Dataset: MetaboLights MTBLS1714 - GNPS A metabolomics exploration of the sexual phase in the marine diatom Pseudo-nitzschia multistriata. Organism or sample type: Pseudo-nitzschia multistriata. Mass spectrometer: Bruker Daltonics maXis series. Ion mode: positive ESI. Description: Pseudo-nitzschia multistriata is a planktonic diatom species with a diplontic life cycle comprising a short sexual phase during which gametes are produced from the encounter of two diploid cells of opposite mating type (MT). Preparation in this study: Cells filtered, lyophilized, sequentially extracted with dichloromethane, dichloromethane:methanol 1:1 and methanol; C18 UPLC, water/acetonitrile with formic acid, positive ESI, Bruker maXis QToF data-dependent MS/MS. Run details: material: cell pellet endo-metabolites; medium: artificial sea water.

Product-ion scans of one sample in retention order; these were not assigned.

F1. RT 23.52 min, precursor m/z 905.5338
90.9770	100
226.9521	80
362.9276	79
430.9153	78
443.1883	36
459.2184	116
460.2248	76
465.1481	39
467.2002	48
479.1643	166
480.1696	88
481.1737	66
493.1805	177
494.1864	223
495.1912	157
496.1871	81
497.1921	35
507.1946	41
539.1849	82
567.2159	185
568.2200	81
569.2149	52
626.2295	94
627.2377	999
628.2401	397
629.2366	340
630.2388	85
905.5339	187

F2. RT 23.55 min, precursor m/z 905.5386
90.9770	87
226.9527	67
362.9267	70
430.9159	70
431.2229	35
444.1949	29
459.2184	103
460.2235	71
465.1482	48
467.2000	55
479.1642	185
480.1700	100
481.1690	58
493.1800	184
494.1867	213
495.1921	155
496.1856	76
507.1961	41
539.1843	68
567.2162	188
568.2196	64
569.2161	56
626.2299	110
627.2380	999
628.2410	419
629.2369	355
630.2386	102
905.5358	206

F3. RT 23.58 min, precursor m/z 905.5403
90.9772	77
226.9523	89
362.9281	72
430.9158	74
443.1880	45
459.2192	155
460.2253	85
465.1492	44
467.2005	49
479.1647	234
480.1702	111
481.1772	67
493.1799	203
494.1868	252
495.1915	162
496.1869	82
497.1913	44
507.1960	50
539.1845	65
567.2174	206
568.2201	80
569.2164	71
626.2310	113
627.2388	999
628.2415	376
629.2376	341
630.2402	87
905.5366	205

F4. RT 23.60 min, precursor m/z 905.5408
90.9770	79
226.9529	82
362.9284	79
430.9159	74
445.2034	38
459.2193	135
460.2247	78
465.1481	41
467.2004	55
479.1644	194
480.1708	85
481.1725	62
493.1808	200
494.1870	236
495.1930	168
496.1888	83
497.1926	40
507.1973	40
539.1855	67
567.2173	198
568.2201	87
569.2155	75
626.2308	126
627.2381	999
628.2408	409
629.2368	391
630.2400	91
905.5360	201

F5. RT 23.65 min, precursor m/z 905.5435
90.9768	100
158.9648	36
226.9528	71
362.9278	85
430.9153	73
431.2243	40
458.2122	37
459.2196	141
460.2245	74
465.1489	52
479.1653	174
480.1703	98
481.1746	62
493.1807	196
494.1871	264
495.1924	178
496.1876	67
507.1960	42
539.1866	78
567.2181	207
568.2201	70
569.2172	65
626.2303	118
627.2383	999
628.2410	400
629.2376	351
630.2392	109
905.5367	174

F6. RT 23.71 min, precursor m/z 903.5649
90.9769	81
158.9646	33
226.9522	66
362.9279	53
430.9153	67
431.2229	30
443.1866	41
458.2098	32
459.2186	143
460.2247	64
465.1484	49
467.1998	41
479.1643	180
480.1707	91
481.1768	49
493.1793	186
494.1870	228
495.1935	160
496.1957	41
507.1952	42
539.1862	78
567.2170	198
568.2192	69
626.2312	88
627.2374	999
628.2413	320
629.2380	157
903.5627	36

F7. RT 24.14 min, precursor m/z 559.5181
559.3813	46
559.5178	999

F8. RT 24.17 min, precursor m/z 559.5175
559.5182	999

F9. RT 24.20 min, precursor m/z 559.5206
559.3812	36
559.5191	999

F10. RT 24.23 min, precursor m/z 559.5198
559.5189	999

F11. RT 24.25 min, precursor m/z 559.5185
559.5193	999

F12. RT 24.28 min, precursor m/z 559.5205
559.3830	30
559.5183	999

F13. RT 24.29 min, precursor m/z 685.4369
226.9516	15
685.4368	999

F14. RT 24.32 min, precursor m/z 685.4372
685.4369	999

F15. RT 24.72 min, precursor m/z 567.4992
90.9765	142
158.9645	113
226.9523	999
294.9390	61
362.9278	51
567.4973	112

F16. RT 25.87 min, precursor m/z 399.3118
90.9772	70
129.9879	216
197.9759	66
399.3098	999

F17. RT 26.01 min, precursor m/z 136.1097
77.0387	77
106.0653	61
120.0813	202
121.0889	212
134.0964	53
136.1127	999

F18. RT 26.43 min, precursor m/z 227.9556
90.9770	999
162.9937	102
164.9917	52
172.9884	78
174.9874	59
226.1601	126

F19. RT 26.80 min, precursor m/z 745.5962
226.9530	53
745.5967	999

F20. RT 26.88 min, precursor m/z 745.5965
226.9529	42
745.5974	999

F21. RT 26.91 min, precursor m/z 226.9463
90.9769	999
158.9641	42
162.9940	102

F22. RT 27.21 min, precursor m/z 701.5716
90.9770	260
226.9522	999
294.9405	55
362.9283	232
430.9164	62
701.5714	766

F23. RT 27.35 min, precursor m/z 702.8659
90.9770	358
158.9648	95
226.9525	999
227.9548	27
294.9402	112
362.9276	215
430.9146	104
498.9030	24

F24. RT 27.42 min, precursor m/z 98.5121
55.9345	103
57.9347	100
68.9937	34
72.9372	417
74.9378	46
77.9987	442
78.9991	113
79.9967	35
81.9377	230
82.9967	185
83.9962	42
86.0066	34
87.0042	999
88.0043	296
89.0021	93
90.9480	39
96.0096	180
97.0096	249

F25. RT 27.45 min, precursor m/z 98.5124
55.9345	91
57.9348	61
68.9937	68
70.9422	33
72.9373	383
74.9373	21
77.9990	414
78.9992	64
81.9376	240
82.9966	218
83.9971	23
86.0065	32
87.0042	999
88.0048	139
89.0020	33
90.9478	30
96.0096	132
96.9998	36
97.0101	84

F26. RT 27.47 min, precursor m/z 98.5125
55.9344	26
57.9346	21
68.9937	93
72.9373	282
77.0013	26
77.9989	578
78.9994	66
81.9377	145
82.9968	315
83.9970	21
86.0063	38
87.0042	999
88.0047	114
89.0020	30
96.0093	148
97.0000	33
97.0101	69

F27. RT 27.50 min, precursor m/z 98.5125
55.9344	39
68.9936	74
72.9373	261
77.0012	27
77.9990	617
78.9992	40
81.9377	126
82.9968	262
83.9968	23
86.0069	58
87.0043	999
88.0044	77
96.0098	146
97.0002	32
97.0099	51

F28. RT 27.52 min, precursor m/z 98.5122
55.9347	45
68.9936	97
70.9421	22
72.9373	294
77.0014	21
77.9989	521
78.9990	37
81.9378	138
82.9968	305
86.0067	55
87.0043	999
88.0047	79
96.0098	134
97.0002	55
97.0099	47

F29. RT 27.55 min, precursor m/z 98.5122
55.9347	50
68.9937	74
72.9373	275
77.0013	29
77.9988	502
78.9992	24
81.9376	172
82.9966	245
86.0066	46
87.0041	999
88.0045	56
90.9479	27
96.0097	179
97.0000	33
97.0098	42

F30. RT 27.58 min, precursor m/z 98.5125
55.9346	35
68.9936	96
72.9373	270
77.0015	29
77.9990	528
78.9991	41
81.9376	149
82.9967	323
86.0065	42
87.0042	999
88.0046	47
90.9482	20
96.0096	148
97.0002	46
97.0097	34

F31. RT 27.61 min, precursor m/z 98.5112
55.9345	41
68.9935	81
72.9371	287
77.9989	493
78.9994	24
81.9375	163
82.9967	255
86.0065	58
87.0042	999
88.0045	51
96.0095	187
97.0001	32
97.0100	30

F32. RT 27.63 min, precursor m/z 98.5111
55.9344	108
68.9934	81
72.9370	409
77.0007	24
77.9987	460
78.9990	35
81.9373	215
81.9989	20
82.9966	180
86.0064	61
87.0040	999
88.0048	40
90.9476	26
96.0094	141
96.9995	51
97.0098	45

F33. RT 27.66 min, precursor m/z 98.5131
55.9344	92
57.9349	21
68.9935	44
72.9371	356
77.0015	22
77.9988	395
78.9987	22
81.9374	233
82.9965	158
86.0063	35
87.0040	999
88.0046	44
96.0095	181
96.9996	45
97.0093	22

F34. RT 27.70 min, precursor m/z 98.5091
55.9343	36
68.9934	62
72.9369	282
77.0011	22
77.9987	495
78.9992	32
81.9374	175
82.9964	217
86.0062	52
87.0039	999
88.0044	52
90.9477	22
96.0094	151
96.9998	42

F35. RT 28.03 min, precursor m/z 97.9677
55.9344	83
72.9370	294
77.9986	360
81.9376	179
82.9966	229
86.0061	54
87.0039	999
95.9533	49
96.0091	180
